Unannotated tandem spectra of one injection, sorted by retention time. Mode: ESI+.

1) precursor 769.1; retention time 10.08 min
productMz <- c(769.1, 289.6, 288.6, 245.5, 244.5, 231.5, 230.5, 214.5, 173.5, 146.9)
intensity <- c(23, 223, 1000, 36, 211, 21, 115, 23, 23, 22)

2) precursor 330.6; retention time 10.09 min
productMz <- c(295.5, 281.5, 264.4, 263.4, 245.4, 235.4, 221.4, 109.2, 95.1, 81.2)
intensity <- c(243, 177, 130, 1000, 172, 102, 173, 108, 421, 103)

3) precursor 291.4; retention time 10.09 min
productMz <- c(291.6, 291.5, 291.4, 273.5, 242.4, 231.4, 231.3, 228.4, 210.3, 171.3)
intensity <- c(1000, 226, 272, 185, 351, 220, 196, 472, 328, 189)

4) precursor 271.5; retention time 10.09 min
productMz <- c(271.6, 230.5, 212.4, 207.3, 189.3, 161.3, 95.2, 62.1, 58.1, 57.1)
intensity <- c(114, 1000, 36, 63, 45, 37, 25, 40, 307, 29)

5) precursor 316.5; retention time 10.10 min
productMz <- c(268.4, 267.4, 249.4, 239.4, 231.4, 221.4, 213.3, 203.3, 185.3, 111.2)
intensity <- c(100, 1000, 662, 105, 314, 350, 121, 144, 130, 105)

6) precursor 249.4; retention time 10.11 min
productMz <- c(249.5, 249.4, 217.3, 189.3, 189.3, 161.3, 144.1, 126.1, 85.0, 59.1)
intensity <- c(238, 518, 169, 217, 251, 194, 365, 376, 1000, 183)

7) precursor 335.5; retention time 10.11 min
productMz <- c(335.5, 317.5, 303.5, 303.4, 285.4, 275.4, 257.4, 243.3, 215.3, 121.2)
intensity <- c(1000, 612, 674, 307, 512, 264, 286, 314, 389, 333)

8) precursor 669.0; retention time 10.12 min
productMz <- c(619.9, 619.8, 288.6, 245.5, 244.5, 231.5, 230.5, 214.5, 167.2, 123.2)
intensity <- c(91, 121, 195, 207, 1000, 107, 396, 357, 107, 100)

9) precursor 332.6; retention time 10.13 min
productMz <- c(332.6, 314.6, 301.4, 273.4, 271.6, 270.5, 255.4, 102.2, 88.2, 70.1)
intensity <- c(1000, 25, 28, 25, 56, 469, 22, 50, 87, 28)

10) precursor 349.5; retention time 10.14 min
productMz <- c(333.5, 319.5, 301.4, 273.4, 273.4, 269.4, 251.4, 237.3, 219.3, 177.3)
intensity <- c(565, 674, 539, 531, 494, 574, 523, 1000, 535, 872)

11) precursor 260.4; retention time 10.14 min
productMz <- c(243.4, 225.4, 211.3, 197.3, 193.3, 175.3, 165.3, 151.3, 147.3, 133.2)
intensity <- c(109, 652, 88, 139, 1000, 175, 431, 107, 275, 71)

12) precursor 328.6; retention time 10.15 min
productMz <- c(328.6, 310.5, 279.4, 247.4, 176.3, 159.3, 158.3, 140.2, 95.2, 81.2)
intensity <- c(421, 125, 56, 83, 457, 56, 1000, 302, 56, 55)

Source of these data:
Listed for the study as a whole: Synechococcus, environmental samples
MS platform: Orbitrap ID-X
Study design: Interlaboratory comparison of LC-MS analysis of marine dissolved organic matter and algal extracts. Samples include algal extracts (A), a mixture (M), and dilutions/mixtures thereof, with blanks and QC mixes measured in triplicate in positive mode.
Method: Orbitrap ID-X, positive mode, MS2
Extract: PPL solid-phase extraction
Dataset: DOM Interlab-LCMS 2021 - lab13
Tags: DOM, Interlab study
